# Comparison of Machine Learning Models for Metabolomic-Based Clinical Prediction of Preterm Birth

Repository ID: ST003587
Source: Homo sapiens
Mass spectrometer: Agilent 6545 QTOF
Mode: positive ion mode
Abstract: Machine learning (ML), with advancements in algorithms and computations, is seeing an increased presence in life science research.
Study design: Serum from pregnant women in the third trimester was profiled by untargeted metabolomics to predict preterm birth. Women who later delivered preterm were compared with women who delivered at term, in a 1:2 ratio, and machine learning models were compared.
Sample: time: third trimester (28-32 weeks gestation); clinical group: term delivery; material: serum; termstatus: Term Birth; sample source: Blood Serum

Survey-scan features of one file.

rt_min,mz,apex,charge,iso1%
5.08,401.176,8.6e2,-,-
5.08,201.111,7.9e2,-,-
5.09,983.080,1.6e3,2,130
5.09,177.088,2.9e3,-,-
5.10,925.549,9.4e2,-,-
5.10,479.244,9.0e2,-,-
5.10,984.581,8.5e2,-,-
5.10,879.019,7.9e2,2,119
5.11,251.184,3.3e3,1,13
5.11,335.136,2.4e3,1,16
5.11,509.291,2.1e3,1,27
5.11,104.043,1.5e3,-,-
5.11,927.548,2.3e3,-,-
5.11,212.059,1.8e3,-,-
5.11,145.070,1.8e3,-,-
5.12,189.088,3.8e3,1,10
5.12,124.557,2.5e3,-,-
5.12,384.203,1.2e3,2,36
5.12,823.987,7.8e2,-,-
5.12,934.552,8.3e2,-,-
5.13,984.083,1.2e3,-,-
5.13,287.145,2.0e3,-,-
5.13,207.062,8.3e2,-,-
5.14,483.292,1.5e3,1,26
5.14,935.548,7.5e2,-,-
5.15,594.360,1.2e3,1,39
5.18,163.549,8.1e2,-,-
5.19,267.994,1.6e3,-,-
5.19,306.159,3.4e3,1,23
5.19,313.125,8.6e2,-,-
5.19,935.054,7.6e2,-,-
5.20,232.985,3.7e3,-,-
5.20,406.215,1.2e3,2,41
5.20,131.085,1.2e3,-,-
5.20,240.120,3.9e3,-,-
5.20,405.208,2.6e3,-,-
5.20,164.104,2.2e3,-,-
5.20,553.318,1.2e3,1,33
5.20,224.125,1.2e3,-,-
5.20,608.374,7.2e2,-,-
5.21,267.156,2.2e3,-,-
5.21,188.083,9.4e2,-,-
5.22,282.159,8.5e2,-,-
5.22,167.106,1.6e3,-,-
5.22,135.044,1.5e3,-,-
5.22,430.299,1.3e3,1,24
5.22,107.512,1.1e3,-,-
5.23,436.258,1.8e3,1,19
5.23,150.090,1.7e3,-,-
5.23,251.124,5.2e3,1,13
5.23,194.117,8.0e2,-,-
5.24,291.111,4.9e3,1,12
5.24,208.130,1.3e3,-,-
5.24,217.106,3.2e3,1,10
5.24,131.106,9.8e2,-,-
5.24,173.080,9.4e2,-,-
5.25,207.158,5.2e3,-,-
5.25,255.120,4.7e3,1,11
5.25,403.192,1.1e3,-,-
5.25,491.489,9.9e2,3,53
5.25,134.071,7.5e2,-,-
5.26,243.119,3.3e3,1,12
5.26,123.057,2.7e3,-,-
5.26,725.743,1.1e3,2,71
5.26,739.739,7.3e2,2,86
5.27,218.165,5.3e3,1,16
5.27,130.122,1.8e3,-,-
5.27,728.748,1.4e3,2,71
5.27,731.757,1.3e3,2,75
5.27,736.732,8.0e2,2,76
5.27,283.114,1.7e3,-,-
5.29,321.130,3.1e3,1,15
5.30,353.119,2.7e3,1,14
5.30,227.088,1.3e3,-,-
5.30,386.240,1.2e3,-,-
5.30,497.307,1.0e3,-,-
5.31,383.202,1.2e3,-,-
5.31,429.171,1.1e3,-,-
5.31,237.109,2.3e3,1,16
5.32,261.109,3.4e3,1,16
5.32,597.343,7.9e2,-,-
5.33,287.124,1.3e3,1,31
5.34,283.152,1.6e3,-,-
5.34,327.140,1.0e3,-,-
5.34,238.141,7.8e2,-,-
5.34,223.093,2.6e3,-,-
5.34,474.325,1.0e3,-,-
5.35,449.234,1.7e3,1,48
5.35,186.148,8.2e2,-,-
5.35,231.023,1.8e3,-,-
5.36,245.114,4.5e3,1,15
5.37,281.135,1.1e3,-,-
5.38,293.135,7.4e2,-,-
5.38,265.104,8.5e2,-,-
5.38,275.088,7.9e2,-,-
5.40,447.218,1.1e3,-,-
5.40,215.065,1.4e3,-,-
5.41,197.116,2.1e3,-,-
5.42,111.080,4.2e3,1,10
5.43,197.078,3.0e3,-,-
5.43,286.200,1.1e3,-,-
5.43,638.723,2.6e3,2,57
5.43,331.171,1.2e3,-,-
5.43,127.538,7.8e2,-,-
5.43,305.134,7.4e2,-,-
5.44,619.750,2.1e3,2,67
5.44,219.060,1.3e3,-,-
5.44,213.043,7.5e2,-,-
5.44,630.740,1.2e3,2,56
5.45,209.114,5.0e3,1,14
5.45,107.070,1.4e3,-,-
5.45,101.043,9.5e2,-,-
5.45,145.016,8.7e2,-,-
5.45,523.307,4.5e3,1,20
5.46,247.085,2.0e3,-,-
5.46,223.169,1.5e3,-,-
5.46,241.203,1.6e3,2,29
5.47,241.104,2.5e3,-,-
5.47,493.260,1.3e3,1,49
5.48,279.119,1.4e3,-,-
5.49,282.205,2.7e3,1,16
5.49,287.145,1.0e3,-,-
5.49,386.239,8.1e2,-,-
5.49,608.376,8.1e2,1,34
5.49,191.067,2.5e3,-,-
5.50,400.288,1.2e3,1,24
5.50,95.085,9.9e2,-,-
5.50,125.541,1.7e3,-,-
5.50,165.067,1.6e3,-,-
5.50,123.080,1.5e3,-,-
5.51,180.033,1.9e3,-,-
5.51,309.166,1.3e3,-,-
5.51,335.143,1.2e3,-,-
5.51,283.049,1.2e3,-,-
5.51,208.085,3.6e3,2,21
5.51,139.006,2.7e3,-,-
5.51,171.101,2.2e3,-,-
5.51,415.162,2.1e3,1,17
5.51,259.118,1.5e3,-,-
5.51,268.085,1.5e3,-,-
5.51,125.096,1.4e3,-,-
5.51,421.179,1.3e3,-,-
5.51,284.056,1.2e3,-,-
5.51,160.057,8.3e2,-,-
5.51,491.244,7.7e2,-,-
5.52,223.130,2.6e3,1,13
5.52,291.179,1.6e3,-,-
5.52,209.048,7.9e2,-,-
5.52,567.333,2.5e3,1,24
5.53,497.307,9.5e2,-,-
5.53,230.098,7.8e2,-,-
5.54,215.128,5.2e3,1,12
5.54,271.086,7.7e2,-,-
5.54,233.137,2.9e3,1,11
5.54,277.101,2.5e3,1,16
5.54,156.560,1.9e3,-,-
5.54,375.197,1.5e3,1,39
5.54,309.129,1.1e3,-,-
5.55,345.187,1.3e3,-,-
5.55,537.286,1.1e3,-,-
5.55,136.046,8.1e2,-,-
5.57,271.151,5.0e3,1,13
5.57,101.059,1.6e3,-,-
5.57,296.175,1.0e3,-,-
5.58,208.034,2.0e3,-,-
5.58,206.114,9.0e2,-,-
5.58,329.155,8.8e2,-,-
5.59,160.991,4.7e3,1,7
5.59,202.017,2.8e3,-,-
5.59,231.170,1.2e3,-,-
5.59,217.989,1.1e3,-,-
5.59,235.153,1.6e3,-,-
5.59,213.073,9.0e2,-,-
5.59,267.156,8.4e2,-,-
5.59,234.993,8.4e2,-,-
5.59,236.113,7.6e2,-,-
5.60,311.145,4.2e3,1,18
5.60,197.115,3.2e3,1,12
5.61,209.201,4.1e3,1,14
5.61,331.151,3.5e3,1,13
5.61,444.315,1.4e3,-,-
5.61,281.098,9.5e2,-,-
5.62,285.166,3.9e3,1,13
5.62,221.078,1.9e3,-,-
5.62,205.083,1.9e3,-,-
5.62,271.114,2.8e3,1,12
5.62,188.000,1.3e3,-,-
5.63,135.554,3.0e3,-,-
5.63,208.130,2.3e3,-,-
5.63,217.081,1.9e3,1,17
5.63,99.080,1.8e3,-,-
5.63,235.092,1.2e3,-,-
5.63,109.101,1.1e3,-,-
5.63,71.085,7.7e2,-,-
5.64,275.079,4.3e3,1,12
5.64,131.001,3.6e3,-,-
5.64,210.101,3.4e3,2,20
5.64,213.110,2.9e3,-,-
5.64,238.141,2.7e3,1,13
5.64,186.221,1.4e3,-,-
5.64,191.128,1.4e3,-,-
5.64,307.150,1.4e3,1,21
5.64,292.069,1.3e3,-,-
5.64,161.064,9.3e2,-,-
5.64,216.159,7.6e2,-,-
5.64,177.088,1.9e3,-,-
5.64,611.359,1.6e3,1,28
5.64,172.027,1.5e3,-,-
5.66,265.140,1.9e3,1,19
5.66,303.119,1.2e3,-,-
5.66,199.094,7.4e2,-,-
5.66,419.223,1.9e3,1,28
5.66,416.314,7.8e2,-,-
5.67,299.145,1.2e3,-,-
5.67,235.130,1.2e3,-,-
5.68,253.104,3.0e3,1,16
5.69,291.118,1.2e3,-,-
5.69,339.186,7.5e2,-,-
5.69,128.107,1.5e3,-,-
5.70,198.148,1.8e3,-,-
5.71,475.206,1.2e3,1,25
5.71,239.125,2.4e3,-,-
5.71,488.341,1.3e3,-,-
5.72,207.158,4.7e3,1,14
5.72,224.185,1.4e3,-,-
5.73,192.065,7.9e2,-,-
5.73,287.145,2.6e3,-,-
5.75,139.111,9.8e2,-,-
5.75,176.071,8.5e2,-,-
5.76,463.249,1.7e3,-,-
5.76,253.140,1.2e3,-,-
5.76,310.200,1.0e3,-,-
5.77,245.174,1.9e3,1,17
5.77,241.140,1.7e3,-,-
5.77,397.145,1.2e3,-,-
5.77,224.126,8.6e2,-,-
5.77,355.125,3.9e3,1,16
5.77,361.202,8.2e2,-,-
5.78,195.099,4.9e3,1,13
5.78,155.046,1.7e3,-,-
5.78,301.118,1.5e3,1,22
5.78,210.111,1.4e3,-,-
5.78,251.088,9.6e2,-,-
5.78,387.129,8.0e2,-,-
5.78,538.326,1.3e3,-,-
5.79,246.094,9.1e2,-,-
5.79,309.226,8.1e2,-,-
5.80,301.161,1.5e3,-,-
5.80,300.215,7.1e2,-,-
5.80,227.125,1.3e3,-,-
5.80,343.135,7.5e2,-,-
5.81,309.130,1.6e3,-,-
5.81,238.141,1.6e3,-,-
5.81,421.221,1.1e3,-,-
5.81,532.367,9.2e2,-,-
5.82,200.127,4.2e3,1,10
5.82,249.109,2.8e3,1,14
5.82,327.176,1.4e3,-,-
5.82,274.140,1.3e3,1,23
5.83,269.099,2.0e3,1,18
5.83,507.275,1.4e3,-,-
5.83,206.114,7.9e2,-,-
5.84,229.077,1.6e3,-,-
5.84,112.990,1.1e3,-,-
5.84,86.517,8.0e2,-,-
5.84,403.228,7.1e2,-,-
5.85,172.028,4.9e3,-,-
5.85,235.092,3.0e3,-,-
5.85,191.128,2.9e3,-,-
5.85,71.085,2.9e3,-,-
5.85,405.205,2.5e3,1,18
5.85,343.066,1.8e3,-,-
5.85,155.038,1.7e3,-,-
5.85,212.097,1.7e3,-,-
5.85,281.097,1.7e3,-,-
5.85,291.119,1.5e3,1,19
5.85,337.093,1.3e3,-,-
5.85,307.155,1.2e3,-,-
5.85,291.051,1.0e3,-,-
5.85,324.134,8.2e2,-,-
5.85,292.069,4.3e3,1,9
5.85,434.158,3.9e3,1,25
5.85,482.189,3.6e3,1,19
5.85,188.000,3.4e3,1,10
5.85,247.085,3.2e3,-,-
5.85,161.064,2.3e3,-,-
5.85,218.087,1.9e3,2,24
5.85,202.112,1.7e3,2,32
5.85,136.056,1.5e3,-,-
5.85,297.171,1.2e3,2,42
5.85,290.044,1.2e3,-,-
5.85,419.194,1.2e3,-,-
5.85,425.211,1.2e3,-,-
5.85,297.061,1.1e3,-,-
5.85,144.138,1.0e3,-,-
5.85,223.048,9.8e2,-,-
5.86,219.098,1.4e3,-,-
5.86,321.122,1.1e3,-,-
5.86,239.088,3.9e3,1,13
5.86,156.067,1.0e3,-,-
5.87,351.134,2.8e3,1,21
5.87,203.066,2.3e3,-,-
5.87,295.114,9.2e2,-,-
5.87,267.119,2.0e3,1,15
5.87,194.088,7.9e2,-,-
5.88,375.234,4.8e3,-,-
5.88,581.349,4.5e3,-,-
5.88,430.330,8.8e2,-,-
5.88,576.393,7.7e2,-,-
5.88,239.124,4.0e3,1,12
5.88,241.104,1.7e3,-,-
5.88,329.192,1.5e3,-,-
5.89,283.151,1.8e3,-,-
5.89,265.103,1.5e3,-,-
5.89,582.352,9.7e2,-,-
5.89,376.237,9.3e2,-,-
5.91,221.114,4.6e3,1,12
5.91,259.151,1.6e3,1,22
5.93,355.125,2.4e3,-,-
5.93,551.301,1.1e3,1,29
5.93,301.117,9.7e2,-,-
5.94,229.141,4.8e3,1,10
5.95,285.166,4.1e3,-,-
5.95,211.096,1.2e3,-,-
5.95,343.171,9.9e2,-,-
5.96,149.060,2.9e3,1,13
5.96,625.375,2.8e3,1,26
5.96,105.033,8.9e2,-,-
5.97,327.176,2.2e3,-,-
5.97,177.089,1.2e3,-,-
5.97,152.016,1.1e3,-,-
5.97,289.140,9.6e2,-,-
5.98,139.111,2.4e3,-,-
5.99,195.099,3.9e3,-,-
5.99,219.097,1.7e3,-,-
5.99,157.122,1.4e3,-,-
5.99,217.080,1.1e3,-,-
5.99,595.328,8.8e2,-,-
5.99,144.138,2.0e3,-,-
5.99,346.196,1.2e3,-,-
5.99,209.078,1.1e3,-,-
5.99,61.007,1.1e3,-,-
5.99,288.215,7.2e2,-,-
5.99,126.548,7.2e2,-,-
6.00,243.156,3.1e3,-,-
6.00,224.212,1.1e3,-,-
6.01,262.140,8.4e2,-,-
6.03,295.150,1.8e3,-,-
6.03,669.401,1.4e3,1,34
6.04,458.330,9.6e2,-,-
6.05,271.150,4.6e3,-,-
6.05,149.023,8.0e2,-,-
6.06,181.122,4.7e3,1,11
6.07,464.289,1.8e3,1,20
6.07,261.107,1.0e3,-,-
6.07,713.427,7.4e2,-,-
6.08,111.080,1.9e3,-,-
6.08,167.106,1.0e3,-,-
6.08,382.210,1.5e3,1,32
6.08,177.148,1.4e3,-,-
6.09,313.161,2.4e3,1,16
6.09,368.208,1.4e3,2,40
6.09,163.567,5.2e3,2,17
6.09,235.130,2.2e3,-,-
6.09,537.262,1.5e3,-,-
6.09,266.127,1.1e3,-,-
6.09,387.198,9.1e2,-,-
6.09,331.105,7.3e2,-,-
6.10,215.059,1.3e3,-,-
6.10,369.150,8.1e2,-,-
6.10,143.054,3.9e3,-,-
6.10,317.192,1.8e3,-,-
6.12,315.155,2.9e3,1,19
6.12,172.133,1.3e3,-,-
6.13,502.356,1.2e3,-,-
6.13,287.146,9.2e2,-,-
6.13,271.149,4.3e3,1,13
6.13,255.120,3.7e3,1,14
6.13,233.114,1.7e3,-,-
6.13,192.099,1.5e3,-,-
6.14,508.316,1.7e3,-,-
6.14,185.116,1.3e3,-,-
6.15,263.124,1.1e3,-,-
6.15,433.239,9.5e2,-,-
6.15,247.091,8.4e2,-,-
6.15,141.554,1.2e3,-,-
6.15,390.221,1.1e3,2,40
6.16,225.109,5.3e3,1,13
6.16,315.176,2.1e3,1,20
6.16,164.107,1.0e3,-,-
6.16,101.059,8.5e2,-,-
6.17,287.181,1.5e3,-,-
6.17,285.097,2.6e3,1,13
6.18,171.101,1.2e3,-,-
6.18,339.176,1.1e3,-,-
6.18,227.059,1.4e3,-,-
6.18,412.234,9.9e2,-,-
6.18,301.161,9.7e2,-,-
6.19,552.341,1.7e3,-,-
6.19,208.094,1.1e3,-,-
